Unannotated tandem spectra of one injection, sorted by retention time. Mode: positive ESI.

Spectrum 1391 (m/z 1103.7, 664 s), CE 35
339.1 / 7; 485.3 / 14; 486.3 / 13; 487.4 / 4; 607.4 / 8; 632.4 / 3; 637.4 / 4; 647.4 / 12; 648.5 / 8; 665.3 / 100; 666.4 / 28; 667.4 / 7; 745.4 / 5; 874.7 / 5; 891.5 / 10; 892.4 / 13; 893.5 / 6; 894.4 / 3; 1043.4 / 28; 1044.4 / 15; 1045.6 / 8; 1083.7 / 20; 1084.6 / 8; 1085.6 / 9

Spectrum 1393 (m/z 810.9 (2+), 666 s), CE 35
308.2 / 3; 666.0 / 17; 666.8 / 5; 679.9 / 41; 680.5 / 31; 722.4 / 9; 723.2 / 12; 727.5 / 5; 736.6 / 100; 737.6 / 20; 787.8 / 7; 788.6 / 12; 793.3 / 10; 994.6 / 5; 1065.5 / 10; 1066.5 / 4; 1164.6 / 22; 1165.6 / 10; 1166.6 / 4; 1221.6 / 7; 1222.7 / 6

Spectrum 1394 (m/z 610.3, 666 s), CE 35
195.2 / 15; 236.2 / 6; 365.2 / 15; 366.3 / 4; 368.2 / 8; 369.4 / 3; 395.3 / 4; 397.2 / 100; 398.3 / 25; 399.3 / 5; 434.3 / 4; 436.2 / 13; 448.3 / 99; 449.3 / 28; 450.4 / 4; 577.3 / 24; 578.3 / 9; 592.3 / 4

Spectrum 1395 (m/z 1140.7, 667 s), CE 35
1010.7 / 5; 1081.7 / 100; 1082.7 / 43; 1083.6 / 20; 1084.7 / 7; 1121.6 / 38; 1122.7 / 20; 1123.7 / 11; 1124.8 / 4

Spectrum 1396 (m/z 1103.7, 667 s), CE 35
339.3 / 7; 391.3 / 3; 485.3 / 16; 486.3 / 18; 487.4 / 5; 504.4 / 4; 536.3 / 4; 598.5 / 4; 607.4 / 12; 608.4 / 5; 632.3 / 4; 633.4 / 3; 647.3 / 20; 648.4 / 12; 649.4 / 4; 665.4 / 100; 666.3 / 39; 667.4 / 6; 745.6 / 6; 746.4 / 4; 835.3 / 3; 859.5 / 5; 891.3 / 9; 892.4 / 14; 893.5 / 4; 988.9 / 3; 1043.5 / 32; 1044.6 / 24; 1045.4 / 9; 1083.7 / 14; 1084.7 / 16; 1085.7 / 6

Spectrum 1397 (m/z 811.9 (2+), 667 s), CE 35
308.2 / 5; 439.2 / 3; 456.3 / 4; 666.1 / 21; 667.0 / 6; 680.1 / 94; 681.0 / 18; 722.6 / 25; 723.5 / 8; 727.7 / 9; 728.5 / 5; 736.4 / 99; 737.1 / 100; 738.1 / 15; 788.3 / 29; 793.2 / 7; 794.1 / 9; 994.5 / 7; 995.6 / 3; 1065.6 / 16; 1066.6 / 8; 1164.6 / 31; 1165.6 / 18; 1166.7 / 8; 1221.6 / 12; 1222.7 / 9; 1223.6 / 3

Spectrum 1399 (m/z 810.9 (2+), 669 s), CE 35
308.3 / 3; 666.2 / 19; 667.0 / 5; 671.2 / 3; 680.1 / 64; 681.1 / 12; 722.7 / 18; 723.6 / 3; 728.3 / 4; 736.6 / 100; 737.6 / 18; 788.1 / 16; 789.1 / 5; 793.4 / 6; 794.3 / 3; 1065.5 / 10; 1066.5 / 5; 1164.6 / 19; 1165.5 / 11; 1166.7 / 5; 1221.7 / 10; 1222.6 / 8

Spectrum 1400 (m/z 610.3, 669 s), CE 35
174.2 / 4; 195.1 / 15; 224.3 / 5; 236.2 / 8; 365.2 / 11; 366.3 / 4; 368.2 / 11; 397.2 / 100; 398.3 / 23; 399.4 / 4; 436.2 / 11; 448.3 / 92; 449.3 / 28; 450.4 / 3; 577.3 / 27; 578.4 / 9; 591.4 / 4

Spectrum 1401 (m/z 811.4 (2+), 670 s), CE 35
308.2 / 3; 666.1 / 14; 680.1 / 50; 681.1 / 14; 714.1 / 3; 722.4 / 8; 723.1 / 7; 727.8 / 4; 728.4 / 3; 736.7 / 100; 737.6 / 20; 787.9 / 8; 788.8 / 12; 793.4 / 8; 994.5 / 3; 1065.5 / 6; 1066.6 / 4; 1164.5 / 13; 1165.6 / 13; 1166.5 / 3; 1221.6 / 7; 1222.6 / 6

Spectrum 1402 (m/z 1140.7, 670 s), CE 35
1010.4 / 3; 1011.4 / 4; 1081.0 / 4; 1081.6 / 100; 1082.7 / 71; 1083.7 / 23; 1084.8 / 7; 1111.9 / 4; 1121.6 / 39; 1122.6 / 26; 1123.6 / 9; 1124.6 / 6

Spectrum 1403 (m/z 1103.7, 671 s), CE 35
339.2 / 5; 391.4 / 4; 485.4 / 15; 486.4 / 16; 504.2 / 5; 514.2 / 6; 607.2 / 5; 608.4 / 5; 632.4 / 7; 647.3 / 21; 648.4 / 12; 649.3 / 3; 665.2 / 100; 666.3 / 34; 834.5 / 4; 835.3 / 4; 859.6 / 4; 875.6 / 5; 892.4 / 18; 893.5 / 5; 971.6 / 4; 1043.4 / 36; 1044.5 / 11; 1045.4 / 4; 1083.8 / 15; 1084.7 / 16; 1085.8 / 5

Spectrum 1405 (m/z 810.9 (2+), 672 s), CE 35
308.3 / 4; 665.8 / 6; 666.5 / 8; 679.8 / 34; 680.5 / 34; 722.6 / 20; 727.7 / 7; 736.6 / 100; 737.6 / 17; 787.9 / 9; 788.7 / 10; 793.4 / 6; 994.5 / 5; 1065.5 / 8; 1066.6 / 5; 1164.6 / 18; 1165.5 / 11; 1166.5 / 3; 1221.6 / 8; 1222.6 / 6

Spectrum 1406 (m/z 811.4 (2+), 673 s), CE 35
666.1 / 15; 667.0 / 5; 680.2 / 70; 722.7 / 14; 723.7 / 3; 727.6 / 7; 728.7 / 3; 736.7 / 100; 737.5 / 18; 787.9 / 11; 788.6 / 10; 792.9 / 4; 793.6 / 7; 994.5 / 6; 1065.5 / 8; 1066.6 / 4; 1164.5 / 18; 1165.6 / 9; 1166.6 / 4; 1221.6 / 8; 1222.7 / 4

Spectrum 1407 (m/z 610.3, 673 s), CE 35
174.3 / 4; 195.1 / 16; 236.2 / 9; 365.2 / 12; 366.2 / 5; 368.3 / 12; 397.3 / 100; 398.3 / 26; 434.2 / 5; 436.2 / 15; 448.3 / 100; 449.4 / 27; 450.3 / 4; 577.4 / 25; 578.3 / 9; 592.2 / 5

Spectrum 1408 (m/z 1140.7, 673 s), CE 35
1012.5 / 3; 1053.6 / 4; 1081.6 / 100; 1082.7 / 58; 1083.7 / 18; 1084.6 / 3; 1121.7 / 39; 1122.6 / 18; 1123.8 / 10; 1124.7 / 4

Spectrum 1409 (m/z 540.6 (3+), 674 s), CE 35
491.5 / 7; 497.8 / 4; 509.7 / 13; 525.8 / 6; 680.4 / 8; 736.6 / 100; 737.5 / 16; 738.1 / 4

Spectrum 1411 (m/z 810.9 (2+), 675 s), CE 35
308.3 / 3; 666.1 / 15; 667.0 / 7; 680.1 / 58; 681.1 / 10; 722.6 / 19; 723.5 / 5; 727.8 / 5; 736.6 / 100; 737.5 / 25; 780.4 / 4; 788.1 / 18; 789.0 / 4; 792.9 / 4; 793.7 / 6; 994.5 / 4; 995.5 / 3; 1065.4 / 9; 1066.6 / 6; 1164.6 / 18; 1165.6 / 11; 1166.6 / 5; 1221.7 / 7; 1222.7 / 6; 1223.7 / 3

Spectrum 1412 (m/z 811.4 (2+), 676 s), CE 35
666.2 / 17; 680.1 / 60; 681.1 / 9; 722.7 / 14; 727.4 / 3; 728.2 / 5; 736.7 / 100; 737.6 / 17; 788.2 / 17; 793.4 / 11; 994.4 / 5; 995.5 / 4; 1065.5 / 7; 1066.6 / 5; 1164.6 / 16; 1165.5 / 9; 1166.6 / 5; 1221.6 / 8; 1222.6 / 5; 1223.7 / 4

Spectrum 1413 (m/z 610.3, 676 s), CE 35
195.1 / 15; 236.2 / 8; 336.3 / 4; 365.3 / 12; 366.4 / 3; 368.2 / 12; 397.3 / 99; 398.4 / 25; 436.2 / 10; 437.3 / 4; 448.3 / 100; 449.3 / 22; 577.4 / 23; 578.4 / 7; 592.4 / 3

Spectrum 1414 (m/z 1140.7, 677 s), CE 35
1010.5 / 6; 1081.6 / 100; 1082.6 / 50; 1083.6 / 26; 1111.7 / 6; 1121.6 / 33; 1122.7 / 24; 1123.6 / 9; 1124.7 / 3

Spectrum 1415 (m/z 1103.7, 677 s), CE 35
339.2 / 5; 391.4 / 4; 485.5 / 7; 486.5 / 10; 504.4 / 4; 607.3 / 8; 608.5 / 3; 632.3 / 6; 633.5 / 3; 647.4 / 20; 648.4 / 10; 665.3 / 100; 666.4 / 37; 667.3 / 9; 834.5 / 5; 835.5 / 5; 859.3 / 4; 860.3 / 3; 891.8 / 7; 892.6 / 9; 893.8 / 4; 1043.4 / 27; 1044.5 / 27; 1045.7 / 4; 1083.6 / 20; 1084.7 / 15; 1085.8 / 3

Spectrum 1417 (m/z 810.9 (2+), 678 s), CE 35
308.3 / 4; 456.3 / 4; 665.9 / 15; 666.6 / 21; 680.1 / 78; 681.1 / 24; 722.3 / 10; 723.0 / 13; 723.7 / 6; 727.9 / 11; 736.4 / 100; 737.2 / 94; 787.9 / 10; 788.6 / 15; 793.2 / 13; 794.1 / 5; 994.5 / 5; 995.5 / 5; 1037.6 / 3; 1065.5 / 14; 1066.7 / 8; 1164.6 / 32; 1165.6 / 13; 1166.6 / 7; 1221.6 / 14; 1222.7 / 9; 1223.7 / 3

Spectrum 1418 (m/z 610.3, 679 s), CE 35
195.1 / 16; 236.2 / 8; 365.3 / 13; 366.4 / 4; 368.3 / 11; 397.2 / 98; 398.3 / 25; 399.4 / 4; 436.2 / 16; 448.2 / 100; 449.3 / 23; 450.4 / 4; 577.3 / 21; 578.3 / 7

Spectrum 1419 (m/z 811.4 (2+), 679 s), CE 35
666.2 / 17; 680.1 / 57; 681.1 / 15; 722.4 / 12; 723.2 / 10; 727.8 / 5; 736.6 / 100; 737.6 / 19; 787.8 / 12; 788.6 / 14; 793.2 / 6; 794.2 / 4; 994.6 / 4; 1065.5 / 9; 1066.6 / 4; 1164.6 / 17; 1165.6 / 11; 1221.7 / 8; 1222.7 / 4

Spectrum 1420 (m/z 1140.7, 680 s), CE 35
1010.6 / 4; 1053.8 / 4; 1054.9 / 4; 1081.7 / 100; 1082.7 / 48; 1083.7 / 19; 1084.6 / 5; 1111.5 / 3; 1112.6 / 3; 1121.7 / 33; 1122.7 / 22; 1123.8 / 6

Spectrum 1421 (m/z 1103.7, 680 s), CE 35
339.2 / 7; 391.4 / 4; 485.4 / 10; 486.4 / 10; 487.3 / 5; 504.4 / 5; 536.1 / 4; 607.4 / 6; 608.4 / 6; 632.2 / 6; 637.3 / 3; 647.3 / 23; 648.3 / 7; 665.3 / 100; 666.4 / 44; 667.4 / 9; 745.6 / 4; 834.4 / 6; 874.9 / 3; 891.5 / 6; 892.4 / 14; 893.4 / 4; 970.5 / 3; 989.3 / 4; 1043.4 / 29; 1044.5 / 19; 1045.6 / 7; 1083.7 / 21; 1084.6 / 14; 1085.6 / 5

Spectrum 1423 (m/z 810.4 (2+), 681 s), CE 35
555.4 / 4; 665.9 / 9; 666.6 / 5; 680.1 / 50; 681.0 / 11; 722.6 / 17; 723.5 / 4; 727.9 / 4; 736.7 / 100; 737.9 / 6; 788.2 / 15; 793.2 / 4; 793.9 / 9; 994.5 / 4; 1065.6 / 11; 1066.7 / 4; 1164.6 / 19; 1165.7 / 12; 1221.7 / 10; 1222.6 / 5; 1358.6 / 3

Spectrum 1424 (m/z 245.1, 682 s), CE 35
113.0 / 100

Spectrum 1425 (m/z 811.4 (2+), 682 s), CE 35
666.1 / 16; 680.1 / 62; 681.1 / 16; 722.7 / 17; 723.6 / 4; 727.8 / 5; 728.8 / 3; 736.6 / 100; 737.6 / 24; 787.9 / 11; 788.6 / 9; 793.3 / 6; 794.1 / 5; 994.4 / 3; 1065.5 / 10; 1066.6 / 5; 1164.6 / 20; 1165.6 / 9; 1166.6 / 3; 1221.7 / 7; 1222.6 / 4

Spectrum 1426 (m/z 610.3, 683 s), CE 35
195.2 / 15; 236.3 / 9; 365.3 / 16; 366.4 / 6; 368.1 / 12; 395.3 / 3; 396.3 / 5; 397.3 / 100; 398.3 / 28; 399.3 / 3; 436.3 / 16; 437.3 / 4; 448.2 / 90; 449.2 / 25; 577.3 / 21; 578.4 / 8

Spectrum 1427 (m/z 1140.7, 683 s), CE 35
1010.6 / 5; 1011.5 / 4; 1053.6 / 4; 1081.7 / 100; 1082.7 / 55; 1083.6 / 25; 1084.7 / 5; 1121.6 / 27; 1122.7 / 21; 1123.6 / 6

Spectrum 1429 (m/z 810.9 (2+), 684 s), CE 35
308.3 / 5; 666.0 / 23; 667.0 / 3; 671.7 / 4; 680.1 / 88; 681.1 / 13; 722.4 / 12; 723.1 / 13; 724.0 / 3; 727.7 / 6; 728.6 / 5; 736.5 / 100; 737.1 / 74; 738.1 / 6; 780.0 / 4; 788.2 / 21; 789.1 / 5; 793.2 / 13; 794.2 / 6; 994.6 / 4; 1065.5 / 13; 1066.5 / 7; 1164.5 / 24; 1165.6 / 17; 1166.6 / 5; 1221.6 / 12; 1222.7 / 7; 1223.6 / 4

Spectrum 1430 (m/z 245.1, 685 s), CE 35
113.1 / 100

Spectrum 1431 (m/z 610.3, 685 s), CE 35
195.1 / 16; 236.1 / 8; 365.3 / 14; 366.4 / 5; 368.3 / 10; 369.4 / 3; 395.4 / 4; 396.6 / 6; 397.3 / 86; 398.3 / 24; 399.4 / 4; 434.3 / 3; 436.3 / 11; 437.5 / 4; 448.2 / 100; 449.3 / 22; 450.3 / 5; 577.4 / 22; 578.4 / 8

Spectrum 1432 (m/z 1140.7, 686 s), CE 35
1010.6 / 3; 1053.6 / 5; 1054.6 / 4; 1081.6 / 100; 1082.7 / 48; 1083.7 / 29; 1084.7 / 8; 1121.6 / 26; 1122.6 / 25; 1123.8 / 11

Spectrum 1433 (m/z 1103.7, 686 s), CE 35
339.3 / 10; 391.3 / 5; 485.3 / 13; 486.3 / 10; 487.3 / 4; 504.3 / 3; 514.5 / 3; 536.4 / 5; 607.4 / 10; 608.5 / 5; 632.4 / 5; 637.4 / 3; 647.3 / 21; 648.4 / 9; 664.7 / 4; 665.4 / 100; 666.4 / 36; 667.4 / 11; 745.4 / 7; 860.5 / 4; 891.6 / 4; 892.4 / 6; 893.4 / 9; 971.6 / 3; 1043.4 / 27; 1044.6 / 15; 1045.6 / 5; 1083.6 / 19; 1084.7 / 17; 1085.6 / 4

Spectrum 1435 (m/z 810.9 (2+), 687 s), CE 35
308.3 / 6; 421.1 / 3; 666.1 / 36; 671.9 / 5; 679.3 / 4; 680.1 / 95; 681.1 / 28; 722.6 / 24; 723.5 / 6; 727.8 / 11; 728.9 / 3; 736.4 / 90; 737.0 / 100; 737.9 / 7; 788.2 / 23; 789.2 / 5; 793.1 / 11; 794.0 / 8; 794.7 / 3; 994.4 / 7; 995.5 / 4; 1065.5 / 15; 1066.5 / 8; 1164.5 / 29; 1165.6 / 19; 1166.6 / 8; 1221.6 / 12; 1222.5 / 11

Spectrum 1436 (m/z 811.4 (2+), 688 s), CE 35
665.8 / 8; 666.6 / 9; 679.9 / 29; 680.6 / 38; 722.6 / 17; 728.1 / 4; 736.6 / 100; 737.6 / 20; 787.9 / 15; 788.6 / 10; 793.1 / 10; 994.5 / 4; 1065.6 / 8; 1066.6 / 6; 1164.6 / 20; 1165.7 / 10; 1166.7 / 3; 1221.5 / 8; 1222.6 / 7

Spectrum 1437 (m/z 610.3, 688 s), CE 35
195.1 / 16; 224.2 / 3; 236.3 / 7; 365.3 / 17; 366.3 / 6; 368.3 / 11; 380.3 / 3; 397.3 / 100; 398.3 / 26; 434.3 / 3; 436.2 / 12; 448.3 / 99; 449.3 / 25; 450.3 / 5; 577.4 / 24; 578.4 / 7

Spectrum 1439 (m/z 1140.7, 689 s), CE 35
1011.6 / 4; 1053.6 / 6; 1054.8 / 3; 1081.6 / 100; 1082.7 / 66; 1083.7 / 29; 1084.8 / 4; 1111.6 / 4; 1121.6 / 34; 1122.6 / 25; 1123.6 / 13

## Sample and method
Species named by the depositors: Solanum melongena
Instrument: LTQ-FT (Thermo Fisher Scientific)
This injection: tissue: peel of fruit; cultivar: Senryounigou; organism: Solanum melongena
Data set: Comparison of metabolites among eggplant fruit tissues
